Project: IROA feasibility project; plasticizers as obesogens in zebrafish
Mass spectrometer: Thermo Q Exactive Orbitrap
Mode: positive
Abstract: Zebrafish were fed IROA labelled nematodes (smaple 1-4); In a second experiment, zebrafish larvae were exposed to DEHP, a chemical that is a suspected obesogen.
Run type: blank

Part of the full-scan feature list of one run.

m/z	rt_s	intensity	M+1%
84.058	819	3.4e4	-
82.022	819	2.5e4	-
107.070	820	3.6e4	-
264.253	820	1.2e5	15
79.018	820	7.9e4	-
83.041	820	2.1e4	-
153.127	821	4.2e4	-
117.070	821	3.7e4	-
159.138	821	3.6e4	-
178.112	821	3.0e4	-
170.097	822	3.5e4	-
251.127	822	5.0e4	-
177.054	822	2.9e4	-
273.109	822	3.0e4	-
346.332	822	2.6e4	21
79.018	823	7.6e4	-
83.056	823	2.2e4	-
322.271	823	6.9e4	21
79.018	824	7.1e4	-
282.279	824	6.7e4	21
300.289	824	2.3e4	-
265.215	824	3.3e4	-
287.198	824	2.2e4	-
394.327	824	1.6e4	-
240.232	824	9.2e4	21
211.206	824	4.8e4	16
89.507	824	3.8e4	-
413.265	824	2.3e4	-
271.227	824	6.1e4	-
357.299	824	3.2e4	-
397.292	824	2.7e4	-
293.209	824	1.8e4	-
85.076	825	3.7e4	-
263.163	825	1.8e4	-
83.056	825	1.8e4	-
79.018	826	7.4e4	-
82.022	826	2.0e4	-
319.223	826	2.0e4	-
117.070	827	4.9e4	-
255.232	827	4.3e4	-
297.242	827	2.8e4	-
338.230	827	2.2e4	-
214.216	827	2.0e4	-
437.193	827	2.0e4	-
79.018	828	7.1e4	-
370.201	828	4.9e4	22
131.533	828	4.5e4	-
325.144	828	1.0e5	24
89.507	828	3.7e4	-
83.056	828	2.6e4	-
363.099	828	2.6e4	24
257.190	828	1.7e4	-
197.096	828	5.4e4	17
84.058	828	3.6e4	-
356.185	828	3.2e4	-
267.195	828	5.3e4	17
277.178	829	3.8e4	21
221.117	829	7.2e4	15
294.206	829	1.6e4	-
90.507	830	4.0e4	-
258.242	830	3.1e4	-
84.058	830	3.4e4	-
219.175	830	8.4e4	18
271.227	830	5.5e4	15
237.184	830	5.1e4	17
163.112	830	2.7e4	-
260.200	831	4.4e4	-
125.060	831	3.9e4	-
410.348	831	1.8e4	-
115.573	831	1.8e4	-
444.331	832	2.4e4	-
210.167	832	1.9e4	-
79.018	832	6.6e4	-
233.153	832	1.7e4	-
89.506	832	4.0e4	-
164.930	832	2.3e4	-
397.292	832	1.9e4	-
357.299	833	2.7e4	-
193.158	833	3.7e4	-
85.076	833	4.6e4	-
90.507	833	3.9e4	-
434.179	834	2.5e4	-
427.068	834	8.5e4	-
429.064	834	2.3e4	-
190.071	834	1.1e5	-
84.058	834	3.9e4	-
428.066	834	3.2e4	-
355.069	834	3.0e4	39
224.063	834	2.9e4	-
415.088	834	2.5e4	-
281.050	834	1.7e4	-
167.055	834	1.3e5	-
445.254	834	1.1e5	33
406.139	834	8.7e4	32
149.045	834	8.3e4	-
420.154	834	6.2e4	36
405.263	834	6.0e4	29
234.545	834	2.6e4	41
266.150	835	4.0e4	-
281.247	835	3.3e4	-
165.091	835	2.9e4	-
315.252	835	2.3e4	-
221.153	835	7.7e4	15
243.135	835	5.4e4	15
321.240	835	2.6e4	-
400.306	835	2.3e4	-
299.257	835	2.1e4	-
271.227	836	4.4e4	21
238.179	836	2.3e4	-
434.179	836	2.1e4	-
293.210	836	1.6e4	-
235.168	836	2.5e4	-
498.400	836	1.8e4	-
85.076	836	6.0e4	-
83.056	836	2.3e4	-
231.138	837	2.0e4	-
84.058	837	3.7e4	-
90.507	837	3.6e4	-
82.022	838	1.6e4	-
79.018	838	6.9e4	-
255.232	838	6.4e4	20
237.184	838	5.1e4	-
327.250	838	6.1e4	16
272.257	838	3.5e4	23
361.234	838	2.1e4	-
322.294	839	6.0e4	24
305.267	839	5.5e4	22
356.279	839	2.2e4	-
703.215	839	4.6e4	-
258.242	839	3.5e4	-
454.375	839	3.1e4	-
353.218	839	2.7e4	-
225.221	840	4.5e4	-
89.507	840	3.6e4	-
705.209	840	1.8e4	-
90.507	840	3.4e4	-
97.076	840	5.9e4	-
342.170	840	1.8e4	-
263.198	842	2.4e4	-
85.076	842	4.5e4	-
207.137	842	1.9e4	-
271.227	842	4.4e4	-
89.507	842	3.2e4	-
191.086	842	2.2e4	-
707.166	843	5.6e4	-
704.212	843	3.6e4	-
709.168	843	2.9e4	-
702.213	843	7.0e4	-
283.149	843	1.7e4	-
410.348	844	7.8e4	27
708.166	844	4.1e4	-
415.303	844	2.9e4	-
197.153	844	3.9e4	-
317.209	844	3.0e4	20
393.322	844	1.7e4	-
90.507	844	3.8e4	-
89.506	844	3.1e4	-
229.085	844	2.4e4	-
327.076	845	5.5e4	24
200.201	845	2.5e4	-
267.232	846	1.6e4	-
207.174	846	3.1e4	-
293.174	846	3.0e4	-
97.076	847	5.6e4	-
80.948	847	6.1e4	-
85.076	847	8.4e4	-
90.507	847	4.1e4	-
89.506	847	3.1e4	-
335.217	848	2.5e4	-
83.056	848	2.4e4	-
371.277	848	8.2e4	22
295.227	848	4.2e4	-
83.040	848	2.8e4	-
258.279	848	2.7e4	-
278.269	848	2.3e4	-
261.242	849	9.7e4	17
349.294	849	8.9e4	23
121.086	849	2.9e4	-
325.236	849	2.0e4	-
84.058	850	4.4e4	-
385.201	850	4.0e4	-
300.289	850	5.3e4	23
271.227	850	3.5e4	-
283.262	850	6.0e4	22
181.159	850	3.1e4	-
89.506	850	2.8e4	-
272.294	850	2.7e4	-
199.169	850	9.0e4	18
90.507	850	3.7e4	-
590.429	850	2.4e4	38
269.246	851	1.7e4	-
90.977	851	8.7e4	-
256.263	851	2.5e4	-
265.178	851	1.8e4	-
165.054	852	2.9e4	-
306.205	852	8.9e4	-
255.232	852	8.5e4	20
336.215	852	7.0e4	-
340.188	852	3.9e4	22
179.107	852	1.7e4	-
337.211	852	8.0e4	22
335.234	852	7.5e4	23
320.220	852	5.2e4	17
181.086	852	4.4e4	-
163.075	852	4.1e4	-
175.112	852	4.0e4	-
262.143	852	3.5e4	-
316.321	853	6.9e4	25
219.607	853	2.5e4	-
307.209	853	1.7e4	-
213.185	853	6.1e4	18
84.058	853	3.9e4	-
90.507	853	3.6e4	-
207.174	853	2.7e4	-
135.080	853	1.7e4	-
132.531	853	1.7e4	-
546.401	854	3.8e4	42
383.204	855	2.3e4	-
169.159	855	2.2e4	-
259.190	855	2.0e4	-
335.216	855	1.9e4	-
88.076	856	1.2e5	-
79.018	856	4.2e4	-
325.236	856	2.4e4	-
283.262	856	1.1e5	19
265.252	856	2.0e4	-
90.507	857	3.5e4	-
163.075	857	9.0e4	13
343.154	857	3.7e4	22
365.135	857	9.3e4	19
233.190	857	9.2e4	18
251.200	857	4.3e4	23
218.153	858	7.7e4	-
139.075	858	1.7e4	-
321.239	858	3.4e4	-
281.247	858	3.4e4	17
265.179	858	1.7e4	-
502.372	859	5.3e4	30
107.070	859	3.0e4	-
253.143	859	1.7e4	-
278.269	859	9.9e4	17
85.076	859	6.0e4	-
295.227	859	3.4e4	23
253.215	859	3.2e4	-
81.521	859	1.3e5	-
90.507	860	3.6e4	-
271.227	860	3.0e4	-
85.076	860	6.1e4	-
79.018	860	4.2e4	-
291.229	861	1.3e5	19
286.273	861	5.2e4	21
265.252	861	1.7e4	-
283.262	861	7.1e4	19
195.174	861	5.3e4	15
177.164	861	3.5e4	-
251.164	862	3.1e4	-
325.236	862	2.8e4	-
81.520	862	1.2e5	-
99.512	862	8.4e4	-
90.507	862	5.7e4	-
108.518	862	3.8e4	-
91.504	862	2.6e4	-
328.320	862	2.5e4	-
350.303	863	3.5e4	-
463.301	863	3.0e4	29
380.335	863	1.8e4	-
458.346	863	8.5e4	26
83.056	863	2.2e4	-
433.992	863	1.8e4	-
291.193	864	2.8e4	-
91.027	864	2.7e4	-
269.211	864	3.7e4	-
286.236	864	2.8e4	-
365.153	865	1.7e4	-
84.058	865	4.4e4	-
658.507	866	3.0e4	47
225.185	866	2.7e4	-
419.278	866	5.4e4	26
414.322	866	1.1e5	28
224.183	866	2.9e4	-
281.247	866	2.7e4	-
321.239	867	2.2e4	-
397.294	867	3.3e4	28
556.440	867	2.0e4	33
299.200	867	3.5e4	32
350.303	867	8.7e4	20
328.320	867	5.9e4	24
272.257	867	2.1e4	-
310.309	868	8.7e4	24
300.290	868	5.9e4	-
265.252	868	5.3e4	19
90.507	868	4.4e4	-
445.254	868	1.6e4	-
316.321	868	5.6e4	25
91.028	868	2.3e4	-
84.058	869	3.9e4	-
614.483	869	5.8e4	34
221.153	869	5.8e4	17
119.086	869	3.4e4	-
83.056	869	2.4e4	-
88.076	870	1.2e5	-
85.076	870	5.7e4	-
84.058	870	4.3e4	-
415.208	870	2.9e4	-
83.041	870	2.8e4	-
375.251	871	8.5e4	25
227.128	871	5.0e4	-
90.507	871	3.1e4	-
370.295	871	1.3e5	22
85.076	871	6.7e4	-
512.413	871	3.9e4	29
91.028	871	2.4e4	-
71.085	871	1.8e4	-
253.215	871	2.9e4	-
271.227	872	2.6e4	-
433.984	872	1.9e4	-
307.189	872	1.7e4	-
88.076	872	1.2e5	-
161.096	872	6.6e4	-
318.205	872	2.5e4	-
241.215	872	4.4e4	-
273.184	873	7.3e4	19
84.058	873	4.3e4	-
374.196	873	2.7e4	-
325.236	873	1.8e4	-
433.999	873	1.6e4	-
570.456	873	1.0e5	37
81.521	873	9.3e4	-
319.282	873	3.8e4	22
336.309	873	2.7e4	27
310.309	874	8.1e4	-
85.076	874	5.0e4	-
341.265	874	3.3e4	-
233.190	874	2.6e4	-
272.294	874	2.2e4	-
177.127	874	1.9e4	-
367.142	874	1.7e4	-
350.303	874	6.5e4	27
373.198	874	2.8e4	-
221.153	874	1.1e5	17
328.320	874	4.7e4	26
207.174	874	3.3e4	-
91.027	875	2.2e4	-
285.242	875	1.8e4	-
468.388	875	7.1e4	25
265.252	875	4.5e4	-
183.174	875	2.3e4	-
90.507	876	3.5e4	-
91.027	876	1.7e4	-
286.309	876	2.3e4	-
279.231	876	2.3e4	-
331.223	876	6.3e4	19
105.033	876	3.9e4	-
183.101	876	3.0e4	-
326.267	876	3.0e4	-
121.065	876	2.5e4	-
388.212	877	2.4e4	-
319.224	877	1.9e4	-
297.241	877	8.9e4	24
84.058	877	4.4e4	-
125.096	877	2.5e4	-
509.404	877	2.2e4	44
272.257	877	1.7e4	-
531.385	878	2.0e4	42
403.247	879	1.0e5	-
273.206	879	9.6e4	15
443.238	879	8.9e4	26
295.188	879	4.7e4	17
290.232	879	2.0e4	-
91.028	879	2.4e4	-
407.336	880	2.8e4	-
404.251	880	2.6e4	-
433.992	880	2.4e4	-
387.213	880	2.2e4	-
347.220	880	1.6e4	-
424.364	880	1.1e5	25
81.521	880	7.6e4	-
429.318	880	3.5e4	30
434.477	880	1.9e4	-
223.097	881	2.8e4	-
90.507	881	3.3e4	-
83.056	881	2.3e4	-
91.028	881	2.3e4	-
321.239	881	1.9e4	-
88.076	882	1.2e5	-
299.257	882	8.7e4	22
465.378	882	4.0e4	33
81.520	882	7.8e4	-
487.357	882	5.1e4	29
434.467	882	2.5e4	-
91.054	882	5.3e4	-
212.053	883	3.8e4	-
285.242	883	1.7e4	-
81.521	883	8.1e4	-
344.184	883	1.9e4	-
91.054	883	8.4e4	-
190.050	883	6.7e4	-
121.028	883	2.4e4	-
351.099	883	1.9e4	-
283.262	884	5.1e4	21
